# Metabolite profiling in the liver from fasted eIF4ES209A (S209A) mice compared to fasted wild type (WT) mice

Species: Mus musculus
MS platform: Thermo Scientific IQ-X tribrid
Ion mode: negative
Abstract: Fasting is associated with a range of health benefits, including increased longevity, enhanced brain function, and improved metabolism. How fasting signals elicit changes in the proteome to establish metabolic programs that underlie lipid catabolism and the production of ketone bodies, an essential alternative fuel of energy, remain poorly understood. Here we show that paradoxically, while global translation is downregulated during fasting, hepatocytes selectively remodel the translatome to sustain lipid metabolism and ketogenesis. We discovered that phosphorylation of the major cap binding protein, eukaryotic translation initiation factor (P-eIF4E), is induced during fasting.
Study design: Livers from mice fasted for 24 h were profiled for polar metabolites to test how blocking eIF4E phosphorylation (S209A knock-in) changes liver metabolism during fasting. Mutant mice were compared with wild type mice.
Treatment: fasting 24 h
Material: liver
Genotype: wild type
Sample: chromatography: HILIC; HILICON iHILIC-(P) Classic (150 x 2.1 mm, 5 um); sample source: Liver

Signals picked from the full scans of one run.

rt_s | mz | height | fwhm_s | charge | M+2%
89 | 157.123 | 1.7e7 | 4 | 1 | -
89 | 221.082 | 4.2e6 | 4 | - | -
89 | 255.233 | 3.7e6 | 6 | 1 | -
89 | 762.507 | 3.2e6 | 4 | 1 | 24
89 | 202.054 | 3.1e6 | 6 | - | -
89 | 281.249 | 2.6e6 | 6 | 1 | -
89 | 496.274 | 2.2e6 | 7 | 1 | -
89 | 171.139 | 2.0e6 | 4 | - | -
89 | 253.145 | 1.9e6 | 4 | 1 | -
89 | 228.070 | 1.2e6 | 4 | - | -
89 | 788.523 | 1.0e6 | 4 | 1 | 29
89 | 169.123 | 9.5e5 | 4 | - | -
89 | 305.179 | 7.5e5 | 4 | - | -
89 | 134.047 | 7.0e5 | 7 | - | -
89 | 510.253 | 7.0e5 | 4 | 1 | -
89 | 738.507 | 7.0e5 | 4 | 1 | -
89 | 359.187 | 6.9e5 | 4 | 1 | -
89 | 209.155 | 6.8e5 | 4 | - | -
89 | 226.145 | 6.5e5 | 4 | - | -
89 | 283.264 | 6.4e5 | 6 | 1 | -
89 | 243.197 | 6.2e5 | 4 | - | -
89 | 327.233 | 6.2e5 | 4 | 1 | 22
89 | 313.238 | 6.0e5 | 4 | - | -
89 | 135.945 | 6.0e5 | 6 | - | -
89 | 199.170 | 5.7e5 | 4 | - | -
89 | 303.233 | 5.1e5 | 6 | 1 | -
89 | 270.171 | 5.0e5 | 4 | - | -
89 | 272.187 | 5.0e5 | 4 | - | -
89 | 403.234 | 4.9e5 | 4 | - | -
89 | 315.254 | 4.9e5 | 4 | - | -
89 | 293.064 | 4.9e5 | 4 | - | -
89 | 371.207 | 4.7e5 | 4 | - | -
89 | 116.929 | 4.6e5 | 4 | - | -
89 | 686.331 | 4.3e5 | 4 | 1 | -
89 | 187.134 | 4.1e5 | 4 | - | -
89 | 94.981 | 4.1e5 | 7 | - | -
89 | 96.960 | 3.9e5 | 6 | - | -
89 | 277.217 | 3.9e5 | 6 | - | -
89 | 760.492 | 3.8e5 | 4 | - | -
89 | 165.019 | 3.5e5 | 4 | - | -
89 | 531.300 | 3.3e5 | 4 | - | -
89 | 241.181 | 3.2e5 | 4 | - | -
89 | 213.150 | 3.2e5 | 6 | - | -
89 | 766.537 | 3.2e5 | 4 | 1 | -
89 | 227.202 | 3.2e5 | 7 | 1 | -
89 | 714.507 | 3.0e5 | 4 | - | -
89 | 74.991 | 2.9e5 | 6 | - | -
89 | 494.258 | 2.9e5 | 6 | 1 | -
89 | 137.941 | 2.6e5 | 4 | - | -
89 | 197.155 | 2.5e5 | 4 | - | -
90 | 498.289 | 1.1e7 | 9 | 1 | 3
90 | 279.233 | 5.4e6 | 7 | 1 | 3
90 | 501.322 | 9.8e5 | 9 | 1 | -
90 | 233.155 | 5.2e5 | 6 | - | -
90 | 253.217 | 3.9e5 | 7 | 1 | -
90 | 239.165 | 3.0e5 | 6 | - | -
90 | 309.222 | 2.9e5 | 6 | - | -
90 | 415.249 | 2.7e5 | 6 | - | -
90 | 287.223 | 2.7e5 | 6 | - | -
92 | 143.108 | 4.4e6 | 6 | 1 | -
92 | 200.129 | 2.9e6 | 6 | 1 | -
92 | 866.555 | 2.9e6 | 12 | 1 | 23
92 | 205.160 | 9.8e5 | 7 | 1 | -
92 | 155.108 | 7.7e5 | 6 | - | -
92 | 244.155 | 5.0e5 | 7 | - | -
92 | 892.570 | 3.7e5 | 9 | 1 | -
93 | 842.555 | 1.7e6 | 12 | 1 | -
93 | 258.618 | 4.1e5 | 7 | 2 | -
93 | 211.134 | 3.6e5 | 7 | - | -
93 | 215.165 | 2.8e5 | 7 | - | -
93 | 198.114 | 2.7e5 | 6 | - | -
95 | 818.555 | 2.9e6 | 12 | 1 | 18
95 | 568.268 | 1.6e6 | 7 | 1 | 7
95 | 544.268 | 8.8e5 | 9 | 1 | 5
95 | 816.539 | 5.4e5 | 12 | 1 | -
95 | 178.054 | 3.6e5 | 6 | - | -
95 | 363.218 | 3.4e5 | 7 | 1 | -
95 | 205.065 | 3.4e5 | 4 | - | -
95 | 840.539 | 3.3e5 | 13 | 1 | -
96 | 112.986 | 5.0e6 | 7 | - | -
96 | 172.991 | 1.6e6 | 6 | - | -
96 | 186.114 | 1.5e6 | 7 | - | -
96 | 215.118 | 7.9e5 | 7 | 2 | -
96 | 524.299 | 5.1e5 | 10 | 1 | -
96 | 159.103 | 3.9e5 | 6 | - | -
96 | 145.087 | 2.6e5 | 7 | - | -
97 | 129.092 | 2.9e6 | 6 | 1 | -
97 | 361.202 | 2.8e6 | 7 | 1 | 2
97 | 182.046 | 6.4e5 | 6 | - | -
97 | 132.082 | 3.6e5 | 6 | - | -
97 | 431.244 | 2.9e5 | 7 | 1 | -
99 | 512.269 | 1.2e7 | 7 | 1 | -
99 | 118.904 | 6.2e6 | 6 | - | -
99 | 116.907 | 6.1e6 | 6 | - | -
99 | 619.289 | 6.0e6 | 9 | 1 | 7
99 | 599.320 | 5.5e6 | 7 | 1 | 6
99 | 142.087 | 2.3e6 | 6 | 1 | -
99 | 160.897 | 2.3e6 | 6 | - | -
99 | 162.894 | 2.3e6 | 6 | - | -
99 | 120.901 | 2.1e6 | 6 | - | -
